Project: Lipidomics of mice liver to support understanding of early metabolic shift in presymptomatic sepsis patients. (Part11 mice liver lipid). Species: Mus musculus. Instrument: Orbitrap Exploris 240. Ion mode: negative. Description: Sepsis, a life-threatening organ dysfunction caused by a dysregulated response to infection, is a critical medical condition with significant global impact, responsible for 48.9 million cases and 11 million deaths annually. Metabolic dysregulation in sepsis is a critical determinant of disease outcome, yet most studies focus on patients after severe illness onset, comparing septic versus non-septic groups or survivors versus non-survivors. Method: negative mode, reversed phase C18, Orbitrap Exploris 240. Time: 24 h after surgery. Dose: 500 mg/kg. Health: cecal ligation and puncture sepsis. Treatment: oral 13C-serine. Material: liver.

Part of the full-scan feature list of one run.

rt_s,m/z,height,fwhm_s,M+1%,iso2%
790,508.876,2.3e5,156,-,-
790,831.658,2.0e5,5,63,61
790,203.074,1.9e5,5,-,-
790,498.847,1.1e5,35,-,-
790,795.572,1.0e5,4,-,-
790,204.957,8.6e4,5,-,-
791,1125.267,3.5e5,3,80,52
791,1219.216,2.5e5,5,105,104
791,994.597,2.4e5,5,46,-
791,201.071,1.8e5,5,-,-
791,800.625,1.8e5,4,71,-
791,1143.236,1.6e5,4,95,74
791,294.885,1.6e5,141,-,-
791,916.581,1.2e5,6,-,-
791,321.904,1.1e5,148,-,-
791,1124.554,9.0e4,5,-,-
791,348.984,8.5e4,5,-,-
791,1261.260,8.4e4,4,-,-
791,326.187,8.3e4,12,-,-
791,1143.155,7.7e4,7,-,-
791,394.892,7.3e4,7,-,-
791,387.097,3.4e5,4,-,-
791,224.027,3.2e5,4,-,-
791,297.047,2.7e5,3,-,-
791,241.057,2.5e5,4,-,-
791,1198.189,2.4e5,5,77,93
791,225.025,2.3e5,4,-,-
791,884.637,1.8e5,6,81,-
791,1203.135,1.5e5,5,59,-
791,1211.262,1.5e5,5,-,-
791,1140.154,1.3e5,6,-,-
791,1057.570,1.3e5,5,-,-
791,1238.140,1.2e5,4,108,-
791,1029.160,1.2e5,4,-,-
791,227.496,9.6e4,5,-,-
791,890.626,9.5e4,6,-,-
791,1227.148,9.0e4,5,-,-
791,1142.239,8.4e4,5,-,-
791,830.590,8.4e4,13,-,-
792,1071.166,2.0e5,4,98,92
792,848.593,1.9e5,5,50,-
792,1213.251,1.8e5,4,93,83
792,988.580,1.8e5,5,53,-
792,1240.138,1.7e5,4,62,-
792,1112.249,1.6e5,5,-,-
792,1237.221,1.5e5,4,86,98
792,1115.212,1.3e5,3,-,-
792,1056.566,1.2e5,6,-,-
792,1114.248,1.2e5,4,-,-
792,1061.137,9.8e4,6,-,-
792,1182.207,9.3e4,5,-,-
792,1062.584,8.9e4,3,-,-
792,566.834,8.4e4,7,-,-
792,880.530,8.0e4,6,-,-
792,1230.208,6.7e4,6,-,-
793,636.558,3.0e5,4,34,-
793,1079.188,2.8e5,9,90,101
793,1002.172,2.7e5,3,95,86
793,812.541,2.2e5,5,50,-
793,1001.172,2.1e5,4,-,-
793,893.155,1.3e5,5,-,-
793,803.105,1.2e5,3,-,-
793,1063.137,8.9e4,7,-,-
793,393.172,8.2e4,6,-,-
793,942.500,8.1e4,7,-,-
793,653.547,1.8e5,4,51,-
793,779.489,1.2e5,3,-,-
793,626.528,1.2e5,4,-,-
793,778.356,1.2e5,3,-,-
793,502.859,1.1e5,4,-,-
793,495.244,7.0e4,11,-,-
793,1086.218,6.0e4,3,-,-
793,308.907,6.0e4,4,-,-
794,662.573,3.0e5,5,55,-
794,707.527,2.0e5,4,52,-
794,991.205,1.2e5,3,-,-
794,212.911,1.1e5,38,-,-
794,775.515,8.8e4,3,-,-
795,652.544,1.8e5,4,-,-
795,679.562,1.2e5,4,-,-
795,1207.716,1.0e5,5,102,-
795,228.960,9.2e4,8,-,-
795,204.974,9.4e4,23,-,-
795,730.559,7.9e4,4,-,-
796,1011.200,1.9e5,7,99,101
796,261.892,9.3e4,14,-,-
796,257.819,6.6e4,18,-,-
797,565.281,1.5e5,43,-,-
797,911.646,1.3e5,5,46,-
797,535.289,1.0e5,22,36,-
797,852.528,8.4e4,4,60,77
797,998.532,7.1e4,3,-,-
797,263.889,7.0e4,19,-,-
797,1163.218,6.2e4,3,57,-
797,820.585,2.5e5,5,50,20
797,924.528,1.6e5,4,53,-
797,930.545,1.5e5,4,83,30
797,992.515,1.1e5,4,57,-
797,492.109,1.1e5,12,-,-
797,885.632,1.1e5,5,67,-
797,494.106,1.1e5,13,-,-
797,543.224,7.8e4,14,-,-
797,879.545,6.1e4,4,-,-
797,255.822,6.0e4,18,-,-
797,888.573,5.8e4,4,-,-
798,504.135,8.3e4,14,-,-
798,254.957,6.7e4,17,-,-
798,507.293,6.7e4,10,40,-
798,1060.503,6.6e4,5,69,-
798,859.680,6.4e4,4,-,-
798,618.221,6.0e4,21,-,-
799,852.656,1.2e5,4,64,30
799,857.674,7.5e4,4,-,-
799,465.247,7.2e4,15,-,-
799,875.685,7.0e4,3,46,-
801,688.588,1.3e5,4,56,-
801,678.556,1.0e5,9,-,-
802,609.557,2.1e5,8,52,-
802,205.840,8.1e4,21,-,-
802,384.875,6.3e4,17,-,-
802,622.535,5.8e4,11,-,-
803,626.548,1.3e5,7,37,-
803,300.902,1.2e5,30,-,-
803,677.545,1.1e5,6,-,-
803,616.224,7.3e4,21,-,-
803,612.557,7.0e4,4,-,-
803,846.622,1.9e5,5,41,18
803,599.528,1.4e5,6,25,27
803,906.543,7.5e4,3,-,-
803,467.189,7.5e4,20,-,-
803,914.609,6.3e4,5,-,-
803,602.529,6.1e4,3,-,-
803,1120.209,6.0e4,4,-,-
804,1231.200,1.5e5,5,-,-
804,1118.209,1.4e5,7,-,-
804,1088.155,1.4e5,5,98,85
804,870.562,1.3e5,4,51,34
804,884.638,1.3e5,5,-,-
804,838.557,1.2e5,5,56,-
804,1085.136,1.1e5,5,108,89
804,1016.199,6.7e4,5,-,-
804,935.112,6.5e4,4,89,66
805,1139.154,2.7e5,5,106,107
805,1061.138,1.4e5,5,89,94
805,828.591,1.2e5,4,54,-
805,294.953,1.2e5,15,-,-
805,1084.147,8.2e4,4,-,-
805,846.564,8.2e4,4,-,-
805,792.611,8.1e4,3,-,-
805,1179.193,6.8e4,10,80,-
805,938.549,6.5e4,3,-,-
805,866.628,5.9e4,4,-,-
805,608.331,1.5e5,52,-,-
805,430.859,1.1e5,61,-,-
806,951.234,2.6e5,4,78,-
806,954.232,1.3e5,3,-,-
806,1019.220,8.3e4,3,-,-
806,1021.221,6.8e4,3,-,-
807,1015.198,1.2e5,7,-,-
807,504.864,8.8e4,15,-,-
807,327.921,7.8e4,18,-,-
808,692.340,1.8e5,4,43,-
808,395.908,7.3e4,22,-,-
808,818.628,5.7e4,3,-,-
809,238.932,1.2e5,18,-,-
809,424.911,8.7e4,158,-,-
809,640.839,5.7e4,17,-,-
809,1005.168,2.7e5,5,57,23
809,232.915,1.4e5,36,-,-
809,644.850,1.2e5,30,-,-
809,259.934,1.1e5,37,-,-
809,971.191,9.2e4,3,-,-
809,641.548,7.5e4,3,-,-
809,374.906,7.2e4,9,-,-
809,640.543,7.0e4,4,-,-
809,614.528,6.4e4,3,-,-
809,520.910,5.8e4,13,-,-
810,1028.192,3.4e5,3,90,90
810,878.143,3.1e5,4,-,-
810,1024.179,2.4e5,3,-,-
810,368.889,2.0e5,25,-,-
810,893.155,1.1e5,4,-,-
810,624.557,1.0e5,4,-,-
810,650.573,8.2e4,4,-,-
810,1037.197,7.9e4,7,68,-
810,254.917,7.1e4,17,-,-
810,712.838,6.9e4,19,-,-
810,525.866,6.9e4,5,-,-
810,702.809,5.9e4,16,-,-
810,582.880,1.3e5,16,-,-
810,362.940,1.0e5,11,-,-
810,895.154,8.5e4,3,80,-
811,384.935,1.0e5,18,-,-
811,572.851,8.6e4,16,-,-
812,576.864,1.8e5,24,-,-
812,436.877,1.0e5,22,-,-
812,728.560,9.8e4,5,-,-
812,868.643,9.5e4,5,-,-
812,367.906,6.1e4,21,-,-
812,265.951,5.9e4,15,-,-
812,905.228,1.2e5,4,87,69
812,743.138,1.1e5,3,-,-
812,964.211,9.8e4,3,-,-
812,744.139,9.5e4,3,66,-
812,817.177,9.4e4,3,61,-
812,829.504,7.6e4,3,-,-
812,825.530,7.5e4,3,-,-
812,593.122,7.2e4,5,-,-
812,703.507,6.4e4,3,-,-
813,757.543,1.0e5,3,48,-
813,650.867,8.6e4,9,-,-
813,634.822,6.3e4,18,-,-
814,514.893,1.8e5,18,-,-
814,452.922,7.9e4,15,-,-
814,530.867,5.8e4,15,-,-
814,1004.170,3.3e5,4,-,-
815,803.106,2.1e5,3,78,-
815,676.589,1.4e5,4,-,-
815,1151.185,1.2e5,2,71,-
815,1154.189,9.8e4,8,-,-
816,203.074,2.9e5,5,-,-
816,201.071,2.4e5,5,-,-
816,1124.610,2.1e5,5,-,-
816,804.591,1.9e5,3,43,-
816,1230.205,1.6e5,8,-,-
816,1045.589,1.4e5,5,-,-
816,1232.202,1.2e5,9,-,-
816,931.616,1.1e5,4,-,-
816,941.636,3.4e5,3,-,-
816,942.647,3.3e5,3,64,-
816,874.665,3.0e5,5,65,-
816,1256.145,2.6e5,4,62,-
816,984.623,2.1e5,6,80,-
816,1010.633,2.0e5,5,-,-
816,1191.594,1.9e5,5,62,-
816,909.637,1.9e5,5,76,-
816,492.362,1.7e5,12,-,-
816,1130.629,1.5e5,4,-,-
816,859.626,1.5e5,4,-,-
816,1078.619,1.3e5,5,-,-
816,1187.581,1.0e5,5,-,-
816,1139.582,9.9e4,6,-,-
817,225.025,3.3e5,3,-,-
817,1009.622,1.8e5,5,-,-
817,1051.606,1.8e5,6,75,73
817,1175.185,1.8e5,10,-,-
817,1301.169,1.7e5,3,100,-
817,1187.749,1.6e5,5,-,-
817,1252.150,1.5e5,3,118,-
817,1129.625,1.3e5,6,-,-
817,227.494,1.2e5,5,-,-
817,877.216,1.1e5,3,-,-
817,1088.126,9.6e4,7,-,-
817,1119.591,9.2e4,5,111,-
817,1001.602,8.3e4,6,-,-
818,1293.237,2.7e5,4,102,106
818,1123.608,2.6e5,5,-,-
818,377.273,2.5e5,8,-,-
818,387.097,2.1e5,3,-,-
818,973.649,1.8e5,5,68,-
818,971.654,1.7e5,5,-,-
818,977.604,1.6e5,4,-,-
818,947.633,1.5e5,5,-,-
818,1287.272,1.5e5,3,-,-
818,945.645,1.4e5,5,-,-
818,1041.635,1.2e5,5,-,-
818,797.655,1.1e5,5,71,-
818,1086.129,1.0e5,7,-,-
818,495.220,8.8e4,8,-,-
818,1039.642,8.7e4,6,-,-
818,1114.581,8.7e4,6,-,-
818,905.602,7.0e4,5,-,-
818,983.617,2.7e5,6,-,-
818,1035.621,2.6e5,5,72,-
818,1029.605,2.5e5,5,93,-
818,1176.181,2.3e5,10,81,53
818,745.137,2.3e5,3,57,-
818,957.604,1.6e5,5,72,-
818,883.621,1.3e5,4,-,-
819,889.617,2.4e5,5,72,-
819,1020.222,1.2e5,3,79,-
819,1019.221,1.0e5,4,-,-
819,943.203,9.6e4,3,-,-
819,1019.577,9.2e4,3,-,-
819,1166.582,9.2e4,3,-,-
820,657.512,2.2e5,4,-,-
820,1097.591,1.9e5,4,-,-
820,1231.205,1.5e5,3,-,-
820,1229.206,1.2e5,10,-,-
820,449.312,9.8e4,8,-,-
820,1152.189,8.8e4,3,103,103
820,593.122,7.6e4,3,-,-
820,228.960,7.2e4,9,-,-
820,892.621,7.0e4,3,-,-
820,724.502,6.1e4,3,-,-
820,677.544,5.9e4,7,-,-
820,974.592,5.7e4,3,-,-
820,725.499,2.3e5,3,50,-
820,1151.189,7.3e4,4,-,-
820,535.289,6.2e4,14,-,-
821,204.974,8.8e4,17,-,-
821,1159.238,6.6e4,4,111,-
822,766.539,7.3e4,3,-,-
822,780.591,1.1e5,4,50,-
822,754.576,1.1e5,3,52,-
822,221.842,8.0e4,16,-,-
822,928.623,7.7e4,7,-,-
822,754.356,7.7e4,4,-,-
822,799.497,7.2e4,3,-,-
822,682.533,7.0e4,4,-,-
823,683.528,3.0e5,4,45,11
823,751.514,2.3e5,4,38,-
823,755.489,1.7e5,4,49,-
823,756.353,7.2e4,3,-,-
824,804.372,1.1e5,5,47,70
824,801.531,3.0e5,4,41,13
824,805.506,2.5e5,4,51,20
824,219.845,1.2e5,18,-,-
824,732.546,1.0e5,3,-,-
824,679.507,7.9e4,4,54,-
824,723.514,7.5e4,3,-,-
824,814.401,7.2e4,4,-,-
824,750.534,7.0e4,3,-,-
824,849.514,6.4e4,4,50,-
824,800.536,6.1e4,3,-,-
825,1065.223,7.0e4,3,95,89
826,593.122,2.9e5,4,56,36
826,941.205,2.7e5,4,81,106
826,905.228,2.1e5,4,-,-
826,968.224,1.6e5,4,-,-
826,743.139,1.6e5,5,-,-
826,969.225,1.6e5,5,91,49
826,639.128,1.3e5,4,56,47
826,745.138,8.8e4,5,46,-
826,964.211,6.8e4,3,-,-
827,906.229,2.1e5,5,74,54
827,1217.135,1.1e5,4,90,110
827,321.904,6.7e4,35,-,-
828,756.591,1.1e5,5,45,-
829,772.585,2.1e5,5,60,19
829,735.553,8.1e4,4,50,-
829,743.448,6.8e4,3,-,-
829,207.837,6.1e4,33,-,-
829,651.550,2.1e5,4,54,29
829,778.568,2.0e5,3,74,38
829,752.549,8.5e4,4,-,-
830,753.552,8.8e4,3,-,-
830,886.655,6.6e4,6,72,-
831,965.195,2.9e5,3,92,100
831,922.659,2.8e5,3,61,28
831,871.661,1.4e5,4,62,30
831,927.677,1.2e5,5,-,-
831,928.680,1.2e5,5,45,41
831,1235.144,9.5e4,3,122,-
831,990.647,9.1e4,4,56,-
831,875.145,7.5e4,9,-,-
831,876.145,6.9e4,3,-,-
831,527.447,2.9e5,4,39,-
831,709.541,2.5e5,4,51,-
831,781.504,1.6e5,4,50,-
831,726.530,5.8e4,5,-,-
832,818.628,2.6e5,4,67,47
832,777.530,2.2e5,4,33,-
832,896.644,1.6e5,4,74,41
832,502.137,7.4e4,15,-,-
832,782.369,7.1e4,4,39,-
832,737.594,6.0e4,9,-,-
833,833.673,1.7e5,5,-,-
833,834.677,1.5e5,5,65,-
833,430.860,6.6e4,42,-,-
833,779.492,7.7e4,3,68,-
834,804.581,3.1e5,3,75,33
834,677.567,2.5e5,4,-,-
834,300.902,1.3e5,212,-,-
834,760.565,1.2e5,3,-,-
834,259.934,9.9e4,218,-,-
834,769.463,8.5e4,3,-,-
834,716.600,6.4e4,5,-,-
835,248.900,1.1e5,32,-,-
835,778.566,1.0e5,4,-,-
835,822.601,7.0e4,3,-,-
835,734.550,6.2e4,3,-,-
835,438.873,5.8e4,6,-,-
835,368.889,2.0e5,251,-,-
835,871.692,7.6e4,3,-,-
835,667.598,7.4e4,3,-,-
835,560.886,7.1e4,19,-,-
836,1326.170,3.0e5,3,106,-
836,966.196,2.9e5,4,71,44
836,1336.197,2.7e5,3,127,-
836,1057.245,2.6e5,4,63,37
836,965.194,2.5e5,4,-,-
836,1262.287,2.4e5,3,56,-
836,1056.245,2.3e5,4,-,-
836,297.047,2.3e5,3,-,-
836,1055.244,2.1e5,4,-,-
836,203.087,2.0e5,6,-,-
836,1093.221,1.7e5,5,75,51
836,1260.288,1.5e5,4,113,-
836,1273.307,1.5e5,3,111,100
